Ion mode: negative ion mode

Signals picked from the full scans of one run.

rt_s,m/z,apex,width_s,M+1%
412,504.763,4.1e0,10,-
413,307.788,1.4e1,7,-
413,703.353,5.1e0,9,-
413,104.928,5.1e0,7,-
414,117.924,8.6e0,8,-
415,564.709,5.1e0,7,-
416,202.896,7.1e0,11,-
418,264.815,8.1e0,15,-
420,145.896,1.5e1,8,-
421,308.783,1.0e1,10,-
421,187.885,9.1e0,5,-
421,102.930,6.1e0,9,-
421,296.808,3.0e0,9,-
424,190.887,8.1e0,16,-
424,756.536,4.1e0,9,-
425,200.894,1.4e1,16,-
425,304.776,1.0e1,9,-
425,188.884,9.7e0,15,-
425,247.937,9.0e0,7,-
427,190.890,1.1e1,27,-
427,134.898,5.1e0,17,-
429,246.857,9.1e0,10,-
431,146.933,8.8e0,11,-
432,100.935,1.2e1,9,-
432,112.983,5.1e0,12,-
434,344.867,1.1e1,10,-
435,140.901,1.5e1,15,-
435,148.900,1.2e1,24,-
435,117.927,7.2e0,6,-
435,745.361,7.1e0,13,-
438,137.009,1.3e1,8,-
438,236.872,4.1e0,9,-
438,243.861,4.1e0,7,-
439,140.898,1.4e1,12,-
439,216.829,7.1e0,8,-
439,263.824,4.3e0,9,-
440,174.865,1.6e1,30,-
440,142.900,1.4e1,6,-
440,117.933,5.7e0,10,-
441,154.948,9.1e0,8,-
441,188.887,7.9e0,13,-
443,627.662,5.1e0,9,-
444,117.926,7.1e0,7,-
444,101.968,7.0e0,5,-
444,192.888,6.1e0,13,-
445,100.935,1.2e1,8,-
447,145.900,1.4e1,12,-
447,136.894,5.6e0,6,-
448,103.922,7.1e0,10,-
449,304.782,1.0e1,8,-
449,101.935,3.0e0,11,-
450,222.826,8.1e0,11,-
451,458.154,1.4e1,7,-
451,180.853,5.1e0,5,-
451,531.711,4.1e0,7,-
452,145.897,1.0e1,8,-
453,250.944,1.3e1,17,-
453,219.821,7.1e0,6,-
453,340.852,5.7e0,12,-
454,302.786,1.1e1,10,-
456,190.888,1.0e1,8,-
457,140.902,1.5e1,10,-
458,101.969,4.9e0,8,-
459,200.895,1.4e1,7,-
459,118.929,8.5e0,5,-
460,140.896,1.1e1,9,-
463,137.008,1.2e1,18,-
464,240.866,1.1e1,10,-
464,163.888,6.1e0,12,-
465,429.803,6.0e0,14,-
465,245.856,5.1e0,12,-
468,103.921,5.1e0,11,-
468,643.611,5.1e0,6,-
471,174.866,1.1e1,8,-
471,136.889,6.8e0,12,-
472,217.830,8.1e0,12,-
473,200.890,1.3e1,7,-
474,248.936,1.3e1,22,-
474,180.843,1.1e1,7,-
474,300.797,6.9e0,9,-
474,316.873,6.1e0,7,-
475,214.832,5.1e0,4,-
476,264.818,7.6e0,6,-
476,447.764,4.1e0,6,-
478,145.900,1.0e1,10,-
479,256.819,7.1e0,11,-
482,112.983,5.1e0,10,-
482,125.873,3.0e0,8,-
483,180.866,8.1e0,7,-
483,219.859,6.1e0,10,-
483,101.942,5.1e0,8,-
483,177.890,3.0e0,8,-
484,187.883,8.1e0,7,-
485,305.780,1.2e1,6,-
486,145.895,1.2e1,8,-
487,137.008,9.1e0,15,-
489,145.904,1.0e1,11,-
489,219.833,7.1e0,7,-
490,190.892,1.1e1,14,-
491,262.820,1.3e1,15,-
492,200.890,1.5e1,7,-
492,118.929,9.5e0,7,-
494,302.785,1.2e1,7,-
495,246.864,8.1e0,11,-
495,402.793,4.1e0,5,-
495,181.894,3.1e0,9,-
496,100.931,1.5e1,14,-
496,117.930,1.1e1,16,-
497,262.813,7.1e0,8,-
498,258.817,9.1e0,11,-
500,183.013,4.1e0,6,-
501,304.783,1.4e1,17,-
501,104.928,5.1e0,5,-
501,202.893,4.6e0,9,-
501,163.890,4.1e0,11,-
502,178.847,1.5e1,15,-
502,221.846,7.0e0,7,-
503,199.855,4.7e0,12,-
503,163.881,4.1e0,9,-
505,302.789,1.2e1,19,-
506,174.861,1.3e1,8,-
506,215.165,3.0e0,8,-
507,270.861,9.1e0,13,-
509,248.935,1.1e1,13,-
509,245.819,6.1e0,7,-
510,145.899,1.2e1,20,-
510,344.868,7.1e0,11,-
510,222.827,5.1e0,7,-
511,307.784,9.1e0,8,-
512,146.938,1.4e1,5,-
512,250.944,1.0e1,13,-
512,342.862,4.1e0,6,-
513,261.821,7.1e0,7,-
513,247.941,5.1e0,7,-
514,167.970,3.0e0,6,-
516,137.010,1.1e1,6,-
516,190.890,6.9e0,8,-
517,112.988,9.1e0,11,-
517,169.876,4.7e0,10,-
518,305.789,1.4e1,6,-
518,260.824,1.1e1,8,-
518,136.896,8.3e0,9,-
518,214.828,6.0e0,7,-
519,137.015,7.1e0,6,-
520,401.812,1.2e1,7,-
520,304.783,8.8e0,9,-
520,202.888,7.1e0,9,-
520,118.929,6.1e0,12,-
522,148.900,1.4e1,13,-
523,104.927,5.1e0,17,-
525,176.852,1.3e1,4,-
525,248.942,1.0e1,7,-
526,259.833,8.8e0,7,-
528,187.894,7.1e0,18,-
528,118.925,6.6e0,4,-
528,163.894,6.1e0,7,-
529,262.819,1.5e1,10,-
529,344.857,9.1e0,10,-
529,166.885,6.1e0,8,-
529,342.847,5.1e0,8,-
531,302.789,1.4e1,5,-
532,103.925,5.1e0,12,-
533,316.873,4.1e0,6,-
534,154.945,6.1e0,20,-
534,307.837,3.0e0,8,-
535,307.791,6.7e0,7,-
536,176.855,1.5e1,7,-
537,146.939,1.3e1,9,-
537,243.814,4.1e0,6,-
537,224.835,3.0e0,8,-
538,137.010,1.0e1,10,-
538,136.893,6.9e0,19,-
541,176.847,1.2e1,4,-
541,145.899,1.2e1,17,-
541,102.957,1.1e1,6,-
541,244.855,8.5e0,8,-
541,167.876,3.0e0,8,-
544,112.986,1.1e1,10,-
545,114.934,1.2e1,13,-
545,202.897,1.0e1,7,-
545,305.792,9.1e0,13,-
545,104.929,6.1e0,10,-
545,303.782,5.1e0,13,-
547,221.150,5.1e0,8,-
548,140.901,1.4e1,13,-
548,528.075,1.1e1,6,-
549,137.009,1.4e1,23,-
549,678.014,1.1e1,6,-
549,184.897,7.1e0,6,-
551,134.896,1.0e1,29,-
551,246.945,7.1e0,18,-
552,306.776,1.2e1,9,-
552,142.885,1.0e1,11,-
552,244.860,1.0e1,11,-
552,190.891,8.1e0,23,-
552,102.935,7.9e0,8,-
556,174.871,9.1e0,7,-
556,175.871,6.1e0,7,-
557,138.893,5.1e0,9,-
558,102.950,1.6e1,10,-
